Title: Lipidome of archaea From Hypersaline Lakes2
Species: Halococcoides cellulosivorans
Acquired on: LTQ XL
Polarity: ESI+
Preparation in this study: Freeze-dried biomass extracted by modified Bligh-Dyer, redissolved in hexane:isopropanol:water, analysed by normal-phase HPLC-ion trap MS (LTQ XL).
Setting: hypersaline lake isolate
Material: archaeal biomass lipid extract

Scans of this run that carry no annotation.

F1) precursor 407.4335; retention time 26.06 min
360.406, 100
361.457, 23
362.486, 3

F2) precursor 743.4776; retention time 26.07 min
177.132, 36
221.204, 36
255.311, 16
265.194, 46
267.261, 13
285.227, 58
286.347, 15
309.275, 47
329.209, 85
330.248, 16
353.237, 38
397.205, 31
441.344, 32
485.241, 16
503.554, 15
523.332, 18
529.385, 15
547.484, 100
548.535, 14
549.373, 11
567.571, 14
611.581, 18
637.261, 11
655.576, 70
656.536, 19
699.579, 47
700.586, 13
725.496, 18

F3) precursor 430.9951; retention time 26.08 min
227.045, 17
294.930, 19
296.046, 1
361.393, 1
362.963, 100
364.036, 6
366.442, 3
383.308, 4
384.326, 4
412.076, 12
413.260, 6

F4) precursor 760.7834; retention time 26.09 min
177.173, 3
221.166, 2
265.204, 3
285.174, 4
286.273, 1
309.162, 4
329.145, 5
353.290, 3
378.357, 4
397.295, 2
406.454, 10
441.270, 2
547.383, 6
548.494, 2
617.800, 1
655.540, 2
699.672, 2
743.483, 100
744.553, 40
745.525, 8

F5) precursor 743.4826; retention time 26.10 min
161.147, 11
177.214, 44
219.241, 10
221.251, 34
223.168, 10
265.233, 42
285.265, 73
309.255, 49
329.286, 78
330.254, 11
353.368, 39
397.337, 27
441.341, 27
459.389, 12
479.464, 16
485.315, 13
523.453, 13
547.377, 100
548.506, 18
549.412, 11
611.475, 19
637.504, 16
655.537, 52
656.639, 12
699.584, 48
700.716, 18
723.678, 14
725.548, 11

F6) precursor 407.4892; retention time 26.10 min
360.437, 100
361.420, 23
362.349, 4
405.841, 1

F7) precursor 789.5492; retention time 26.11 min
309.364, 1
357.332, 1
404.433, 1
406.345, 100
547.462, 1
770.824, 3
771.564, 25
772.650, 12
773.701, 3

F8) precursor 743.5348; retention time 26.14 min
177.165, 42
219.170, 10
221.235, 46
223.187, 13
255.269, 14
265.258, 39
285.221, 72
286.273, 9
309.187, 45
329.271, 81
330.388, 11
353.274, 39
397.379, 35
441.390, 23
459.440, 15
479.521, 15
485.361, 16
523.536, 14
529.498, 9
547.439, 100
548.484, 13
549.458, 9
637.271, 11
655.577, 49
656.632, 13
699.624, 44
700.637, 19
725.666, 10

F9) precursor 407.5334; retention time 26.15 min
239.147, 1
271.135, 1
347.949, 1
361.428, 100
362.362, 19
389.357, 3
405.708, 7

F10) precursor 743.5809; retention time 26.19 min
177.220, 51
221.260, 29
255.322, 12
265.191, 45
309.269, 47
310.263, 10
329.321, 84
330.399, 13
353.290, 41
355.304, 10
373.093, 11
397.427, 37
435.374, 15
441.413, 19
459.382, 15
479.445, 20
485.361, 16
523.502, 16
529.414, 10
547.503, 100
548.414, 21
611.588, 25
637.562, 10
655.626, 50
656.579, 16
699.547, 43
700.596, 16
725.349, 14

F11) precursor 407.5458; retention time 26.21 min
360.380, 100
361.396, 22

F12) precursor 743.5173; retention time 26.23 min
161.173, 12
177.107, 44
221.176, 39
223.199, 11
265.097, 48
285.335, 64
309.345, 65
329.254, 69
353.265, 35
397.260, 24
441.346, 23
459.325, 10
461.287, 11
485.361, 18
503.346, 11
505.359, 14
523.474, 12
547.344, 100
548.421, 20
549.394, 10
567.414, 15
611.629, 22
637.350, 12
655.478, 55
656.575, 20
699.610, 51
700.561, 16
725.455, 19
